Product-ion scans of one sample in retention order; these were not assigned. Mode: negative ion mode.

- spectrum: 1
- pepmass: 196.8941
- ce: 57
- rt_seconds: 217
  m/z (Th)       Int.
---------------------
   78.9582        100
   88.1085          6
  152.9038         85
  168.9254          7
  196.8932         16

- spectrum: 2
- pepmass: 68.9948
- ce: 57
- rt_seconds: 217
  m/z (Th)       Int.
---------------------
   66.0043          3
   68.9949        100

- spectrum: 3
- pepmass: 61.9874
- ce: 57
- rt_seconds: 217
  m/z (Th)       Int.
---------------------
   57.8537          1
   61.9875        100

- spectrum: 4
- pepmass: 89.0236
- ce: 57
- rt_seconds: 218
  m/z (Th)       Int.
---------------------
   56.1676         28
   89.0235        100

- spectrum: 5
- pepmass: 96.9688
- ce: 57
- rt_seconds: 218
  m/z (Th)       Int.
---------------------
   78.9582        100
   79.9566          3
   96.9686         14

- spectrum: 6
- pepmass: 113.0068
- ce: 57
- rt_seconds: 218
  m/z (Th)       Int.
---------------------
   68.9949        100

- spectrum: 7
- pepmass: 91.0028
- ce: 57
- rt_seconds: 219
  m/z (Th)       Int.
---------------------
   79.9814         83
   81.1333         78
   85.3688         72
   87.2950        100

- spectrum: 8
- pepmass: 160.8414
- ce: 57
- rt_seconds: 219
  m/z (Th)       Int.
---------------------
   52.4004          9
   55.5225         10
   55.6165         11
   75.6693         11
   88.5599         12
  108.1582         10
  118.4663         11
  122.9094         11
  160.8416        100

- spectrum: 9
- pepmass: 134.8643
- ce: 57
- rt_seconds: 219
  m/z (Th)       Int.
---------------------
   57.3249          6
   57.7716          5
   99.9249          6
  105.2588          5
  121.2247          5
  122.5727          7
  134.8646        100

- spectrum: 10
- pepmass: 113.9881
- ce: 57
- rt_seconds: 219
  m/z (Th)       Int.
---------------------
   68.9949        100
   69.9981         82
   80.0764         38
   90.9115         42

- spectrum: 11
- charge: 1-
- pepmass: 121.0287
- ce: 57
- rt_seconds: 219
  m/z (Th)       Int.
---------------------
   53.6251         13
   59.2968         12
   61.7069         13
   63.3636         12
  106.5223         14
  114.5773         12
  121.0289        100

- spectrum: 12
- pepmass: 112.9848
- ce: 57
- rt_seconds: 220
  m/z (Th)       Int.
---------------------
   68.9948        100
  112.9849          4

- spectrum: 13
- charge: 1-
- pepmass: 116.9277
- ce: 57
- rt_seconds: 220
  m/z (Th)       Int.
---------------------
   50.1922          2
   64.9139          2
   75.2800          3
   99.9250         74
  115.2113          3
  116.9277        100

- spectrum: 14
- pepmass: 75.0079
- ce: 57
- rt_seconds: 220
  m/z (Th)       Int.
---------------------
   52.2277         26
   75.0075        100

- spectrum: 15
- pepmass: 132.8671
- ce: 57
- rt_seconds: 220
  m/z (Th)       Int.
---------------------
   67.1287          8
   69.0440          7
   70.4087          7
   74.1137          8
   75.8183          8
   76.9823          7
   93.6001          7
  132.8671        100

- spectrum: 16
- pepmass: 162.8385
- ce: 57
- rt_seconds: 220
  m/z (Th)       Int.
---------------------
  103.0706         11
  145.8917         11
  160.2084         10
  162.8389        100

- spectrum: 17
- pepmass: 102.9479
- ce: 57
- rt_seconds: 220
  m/z (Th)       Int.
---------------------
   64.8129         98
   69.7418        100
   72.3054         98

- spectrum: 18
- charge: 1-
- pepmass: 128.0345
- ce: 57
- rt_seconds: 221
  m/z (Th)       Int.
---------------------
   58.4270         67
   90.9440         57
  118.4688         65
  128.0347        100

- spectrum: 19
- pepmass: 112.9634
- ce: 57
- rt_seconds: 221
  m/z (Th)       Int.
---------------------
   68.9949        100

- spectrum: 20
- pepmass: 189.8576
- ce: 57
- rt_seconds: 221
  m/z (Th)       Int.
---------------------
   61.9873         40
   84.0063          8
  143.8644        100
  161.8754         83
  189.8586         21

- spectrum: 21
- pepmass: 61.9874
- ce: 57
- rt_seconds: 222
  m/z (Th)       Int.
---------------------
   56.9504          2
   59.5762          1
   61.9874        100

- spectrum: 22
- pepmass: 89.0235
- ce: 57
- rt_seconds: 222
  m/z (Th)       Int.
---------------------
   67.1541         29
   78.1580         29
   89.0234        100

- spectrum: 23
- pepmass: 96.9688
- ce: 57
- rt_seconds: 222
  m/z (Th)       Int.
---------------------
   51.4145          3
   54.5524          3
   78.9582        100
   96.9689         15

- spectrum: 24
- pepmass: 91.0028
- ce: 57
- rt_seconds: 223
  m/z (Th)       Int.
---------------------
   64.2269         98
   81.2966        100

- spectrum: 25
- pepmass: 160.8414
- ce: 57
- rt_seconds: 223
  m/z (Th)       Int.
---------------------
   55.5559          9
   71.8417          7
  123.7639          8
  155.7103          8
  156.4103          8
  160.8415        100

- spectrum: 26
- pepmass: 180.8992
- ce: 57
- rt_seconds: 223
  m/z (Th)       Int.
---------------------
   68.9948         33
   86.9856         18
   91.8720         12
   92.9192        100
  112.9848         43
  136.9092         60

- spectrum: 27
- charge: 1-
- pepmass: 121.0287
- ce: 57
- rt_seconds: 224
  m/z (Th)       Int.
---------------------
   56.5847         16
   61.7617         15
   61.9565         13
   85.8595         16
  121.0287        100

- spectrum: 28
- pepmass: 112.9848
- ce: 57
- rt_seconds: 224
  m/z (Th)       Int.
---------------------
   68.9949        100
  109.7987          1
  112.9848          3

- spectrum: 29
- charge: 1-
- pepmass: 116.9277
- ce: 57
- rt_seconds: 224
  m/z (Th)       Int.
---------------------
   54.0809          3
   56.9059          2
   99.9249         70
  116.9277        100

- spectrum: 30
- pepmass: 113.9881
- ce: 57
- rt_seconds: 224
  m/z (Th)       Int.
---------------------
   62.1287         35
   68.9949         61
   69.9982        100
   75.9221         33
   80.7492         36
  100.2015         39

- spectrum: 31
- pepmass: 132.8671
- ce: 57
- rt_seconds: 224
  m/z (Th)       Int.
---------------------
   55.5478          7
   60.4694          8
   83.7110          8
   84.1762          7
  108.1399          8
  132.8671        100

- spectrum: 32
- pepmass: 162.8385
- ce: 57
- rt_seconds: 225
  m/z (Th)       Int.
---------------------
   50.8178          8
   51.6303          7
   54.4759          7
   57.5707          8
   63.7650         10
   70.6452          8
   86.7652          7
  104.6385          8
  162.8385        100

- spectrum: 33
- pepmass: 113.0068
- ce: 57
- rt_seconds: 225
  m/z (Th)       Int.
---------------------
   68.9948        100

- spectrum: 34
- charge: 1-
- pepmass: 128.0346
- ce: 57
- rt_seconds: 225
  m/z (Th)       Int.
---------------------
   55.8469         37
   62.0309         38
   76.7767         40
  128.0352        100

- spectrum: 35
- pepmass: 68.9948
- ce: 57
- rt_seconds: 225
  m/z (Th)       Int.
---------------------
   53.1373          3
   68.9948        100

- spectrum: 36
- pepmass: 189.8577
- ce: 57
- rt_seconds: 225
  m/z (Th)       Int.
---------------------
   61.9872         39
  104.9292         10
  143.8648         89
  161.8753        100
  189.8586         21

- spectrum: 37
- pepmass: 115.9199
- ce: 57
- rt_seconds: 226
  m/z (Th)       Int.
---------------------
   58.6065         23
   64.7188         20
   70.0480         28
   76.6470         21
   77.1338         22
   96.8146         25
   99.9250         48
  115.9198        100

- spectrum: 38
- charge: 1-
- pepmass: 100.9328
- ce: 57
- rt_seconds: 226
  m/z (Th)       Int.
---------------------
   52.7023         67
   70.3509         75
  100.9329        100

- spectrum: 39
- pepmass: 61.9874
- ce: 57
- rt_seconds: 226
  m/z (Th)       Int.
---------------------
   52.2513          1
   54.6332          1
   61.9874        100

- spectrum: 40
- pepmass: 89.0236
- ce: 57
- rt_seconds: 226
  m/z (Th)       Int.
---------------------
   89.0235        100

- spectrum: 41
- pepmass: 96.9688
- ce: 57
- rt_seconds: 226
  m/z (Th)       Int.
---------------------
   60.9045          3
   78.9582        100
   96.9686         12

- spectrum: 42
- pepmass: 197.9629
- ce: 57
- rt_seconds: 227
  m/z (Th)       Int.
---------------------
   61.9874        100
   68.9947         37
  103.9754         64
  112.9846         37
  153.8995         21
  162.8388         20

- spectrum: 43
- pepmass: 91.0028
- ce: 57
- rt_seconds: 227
  m/z (Th)       Int.
---------------------
   86.0667        100

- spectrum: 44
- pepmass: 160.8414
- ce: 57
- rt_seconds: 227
  m/z (Th)       Int.
---------------------
   52.0751          9
  116.9277         28
  160.8415        100

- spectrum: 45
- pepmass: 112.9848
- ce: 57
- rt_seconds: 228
  m/z (Th)       Int.
---------------------
   66.4256          2
   68.8537          3
   68.9948        100
   91.6070          2
  100.9241          3
  112.9849          4

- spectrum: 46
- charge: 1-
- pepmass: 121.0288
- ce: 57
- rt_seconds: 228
  m/z (Th)       Int.
---------------------
   50.0695         24
   50.1390         25
  121.0286        100

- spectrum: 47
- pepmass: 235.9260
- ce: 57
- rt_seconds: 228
  m/z (Th)       Int.
---------------------
   53.6494         86
   57.2986         80
   64.4214         78
   92.0588         78
  114.4496         80
  132.3436         82
  157.5766         73
  199.3852         82
  213.0272        100

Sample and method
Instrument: Thermo Q Exactive HF hybrid Orbitrap
Run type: blank
Study: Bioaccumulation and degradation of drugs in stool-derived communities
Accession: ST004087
